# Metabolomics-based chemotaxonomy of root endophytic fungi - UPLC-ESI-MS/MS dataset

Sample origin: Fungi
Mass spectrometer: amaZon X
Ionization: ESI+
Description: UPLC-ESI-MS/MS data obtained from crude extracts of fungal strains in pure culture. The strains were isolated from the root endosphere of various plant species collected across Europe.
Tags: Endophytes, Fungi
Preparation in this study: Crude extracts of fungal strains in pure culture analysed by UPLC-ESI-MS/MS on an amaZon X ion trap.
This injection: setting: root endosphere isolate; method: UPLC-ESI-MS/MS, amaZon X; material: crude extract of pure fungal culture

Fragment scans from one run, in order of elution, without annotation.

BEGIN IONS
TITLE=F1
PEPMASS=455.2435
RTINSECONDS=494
263.1550 14
279.1411 10
291.0796 8
391.2586 8
409.2513 55
410.2607 11
417.1746 33
418.2093 11
419.2421 37
420.2410 8
435.2197 100
436.2322 24
437.2226 93
438.1962 21
END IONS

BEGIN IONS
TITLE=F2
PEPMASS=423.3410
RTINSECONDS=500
299.1478 13
307.2042 13
323.1838 15
325.1799 13
335.2031 17
351.1007 12
353.1164 14
375.2551 11
377.3133 12
387.2428 13
403.2208 41
404.2730 21
405.2104 100
406.2754 23
END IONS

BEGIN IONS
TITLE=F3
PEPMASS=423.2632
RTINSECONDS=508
281.0965 16
283.1098 13
309.1216 13
325.1341 17
351.2174 13
353.1501 17
369.0443 15
375.2722 12
387.1721 18
393.2142 12
403.2197 38
404.2194 19
405.2101 100
406.2467 29
END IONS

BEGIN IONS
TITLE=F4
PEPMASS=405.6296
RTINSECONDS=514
247.0738 14
263.1331 7
291.0497 5
317.2107 4
335.1129 6
359.2889 100
360.2808 31
361.2433 14
387.2673 24
END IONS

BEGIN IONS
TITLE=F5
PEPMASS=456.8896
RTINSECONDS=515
235.1242 14
243.1546 7
283.1351 10
313.1510 24
331.1614 7
393.2855 7
409.2202 16
419.2419 33
420.2363 6
421.2516 15
437.2081 100
438.2190 32
439.2386 43
440.2249 10
END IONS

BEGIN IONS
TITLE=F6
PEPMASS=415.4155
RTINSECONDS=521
115.0028 4
119.0828 100
120.1628 10
127.0543 12
133.0676 18
246.8052 4
246.9684 6
258.9634 4
277.0204 9
295.0869 23
397.1024 19
397.2875 4
398.1931 4
END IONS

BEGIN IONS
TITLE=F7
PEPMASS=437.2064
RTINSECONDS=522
261.0899 26
265.0873 22
279.0907 30
281.1259 100
303.0753 40
361.1598 58
389.2215 81
390.1965 20
399.2292 19
407.1645 20
417.1791 90
418.1978 30
419.2407 23
420.2132 21
END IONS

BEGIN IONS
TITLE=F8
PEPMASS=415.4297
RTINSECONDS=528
117.0590 18
119.0523 100
119.1603 19
258.9914 16
278.1155 17
279.0305 19
294.9899 23
299.1384 17
324.3085 25
329.2407 21
368.0472 16
370.2808 19
397.1179 26
399.2551 23
END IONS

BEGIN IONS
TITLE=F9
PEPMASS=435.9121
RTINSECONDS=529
187.1124 14
261.1149 20
263.1456 11
277.1229 10
279.1190 40
280.1302 13
281.1541 21
305.1038 17
307.1412 16
389.2184 15
399.2167 16
402.1880 19
417.1799 100
418.1785 27
END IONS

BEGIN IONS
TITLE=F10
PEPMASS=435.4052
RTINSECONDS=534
187.0477 17
237.1088 11
261.0615 15
277.0304 11
279.1007 47
280.0894 14
281.1342 27
307.0833 12
389.1731 21
399.1743 13
402.1956 15
416.2381 16
417.1798 100
418.1971 12
END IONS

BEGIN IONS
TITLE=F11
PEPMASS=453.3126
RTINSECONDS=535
241.0752 9
243.0497 12
279.1304 15
280.1318 10
281.1747 20
299.1266 20
389.1893 15
399.2230 9
417.1989 58
418.2614 41
434.1757 15
435.1815 100
436.2055 26
437.2913 14
END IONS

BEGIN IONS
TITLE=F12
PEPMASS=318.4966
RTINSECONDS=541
264.2824 5
265.2665 7
270.2957 5
282.3018 56
283.2853 12
300.2626 100
301.2463 20
END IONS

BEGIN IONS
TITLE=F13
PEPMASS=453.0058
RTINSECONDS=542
241.1028 10
279.0620 9
281.1701 13
299.1320 9
389.2853 9
405.2598 19
407.2659 25
417.2179 31
418.1914 19
423.1869 12
433.1836 39
434.2418 13
435.2147 100
436.2167 27
END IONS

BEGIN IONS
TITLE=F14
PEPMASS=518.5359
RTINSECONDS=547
184.0272 100
185.1316 8
500.2445 77
501.2616 27
END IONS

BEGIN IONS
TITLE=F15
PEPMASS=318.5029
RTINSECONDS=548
264.2088 6
265.2041 11
282.2463 55
283.2602 22
300.2419 100
301.2561 14
END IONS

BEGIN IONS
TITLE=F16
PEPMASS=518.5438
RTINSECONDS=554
184.0421 35
500.2962 100
501.2671 29
502.3152 6
END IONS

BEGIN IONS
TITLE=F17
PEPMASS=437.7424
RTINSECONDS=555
225.1136 8
227.1415 8
229.1051 22
265.1608 9
267.1552 8
281.1441 7
283.1089 10
311.1947 10
391.3546 11
393.2205 46
401.2130 9
403.2435 35
419.2518 29
421.2487 100
END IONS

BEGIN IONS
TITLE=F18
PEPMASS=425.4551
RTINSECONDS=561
252.2758 6
264.2531 16
265.2117 16
282.2976 9
300.2520 12
353.1758 7
378.3108 5
389.2763 13
396.3124 100
405.2932 4
406.2580 10
407.2430 36
408.2740 29
409.2732 6
END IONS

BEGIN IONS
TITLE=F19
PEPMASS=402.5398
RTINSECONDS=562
128.0789 27
146.0493 100
147.0977 9
282.2974 12
300.2480 18
336.2695 6
348.2499 6
366.2704 16
384.2726 42
385.2050 6
END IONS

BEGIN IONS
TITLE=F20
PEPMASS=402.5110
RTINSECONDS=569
128.0694 30
146.0530 100
282.2782 13
283.3170 9
300.2532 16
313.0797 12
318.2463 10
342.1530 9
366.1233 10
366.4237 15
383.2018 37
384.3101 73
385.1219 8
400.6657 10
END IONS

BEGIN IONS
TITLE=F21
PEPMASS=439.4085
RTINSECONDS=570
124.1162 18
183.1165 28
245.1664 12
265.1348 12
281.2880 15
356.3382 15
393.1967 22
403.2443 32
404.2887 12
419.2563 26
420.2719 30
421.2742 100
422.2224 34
423.2672 12
END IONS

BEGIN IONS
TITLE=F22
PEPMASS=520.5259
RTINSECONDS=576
184.0514 100
185.0652 6
502.3156 96
503.3024 21
END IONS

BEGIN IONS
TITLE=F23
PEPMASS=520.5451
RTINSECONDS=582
184.0726 100
185.1032 4
502.3116 77
503.3102 21
END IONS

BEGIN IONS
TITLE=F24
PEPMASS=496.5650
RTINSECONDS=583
236.1068 9
478.3026 100
479.3307 34
480.2581 10
END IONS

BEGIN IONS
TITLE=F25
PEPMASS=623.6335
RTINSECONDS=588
349.1653 38
369.1373 56
423.1385 44
469.1218 46
474.1180 44
551.2233 50
569.1765 53
576.1456 83
586.1873 39
588.1165 41
592.3254 100
604.2138 79
605.3275 48
607.1248 44
END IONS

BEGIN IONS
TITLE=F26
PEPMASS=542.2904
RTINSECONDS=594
286.1722 6
359.2284 5
454.2704 6
468.3821 5
483.1718 100
484.2400 27
505.2938 11
506.2915 9
511.1980 5
522.3760 20
523.3770 23
524.3668 20
525.2297 10
526.2405 6
END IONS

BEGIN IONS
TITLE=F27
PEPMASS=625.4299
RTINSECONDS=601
236.1407 17
349.1176 76
393.1651 26
419.1634 100
420.1753 16
469.1688 34
480.3010 74
481.3406 30
498.3264 60
568.2411 33
606.2324 31
607.3813 37
608.2808 21
609.2812 15
END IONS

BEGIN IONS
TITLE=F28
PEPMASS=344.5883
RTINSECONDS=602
102.1272 44
120.1013 100
121.0939 5
282.2806 5
300.3015 83
301.2766 13
END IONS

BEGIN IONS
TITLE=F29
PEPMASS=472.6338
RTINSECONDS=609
198.1223 24
216.1200 100
217.1258 11
282.2889 6
300.2544 9
436.3749 6
437.3889 4
454.3769 56
455.4003 12
END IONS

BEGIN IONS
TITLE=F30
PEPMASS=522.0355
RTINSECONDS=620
184.0426 80
185.0443 6
417.2723 27
418.2911 6
433.2912 100
434.2710 26
435.2663 5
461.2798 14
504.3066 66
505.2437 11
END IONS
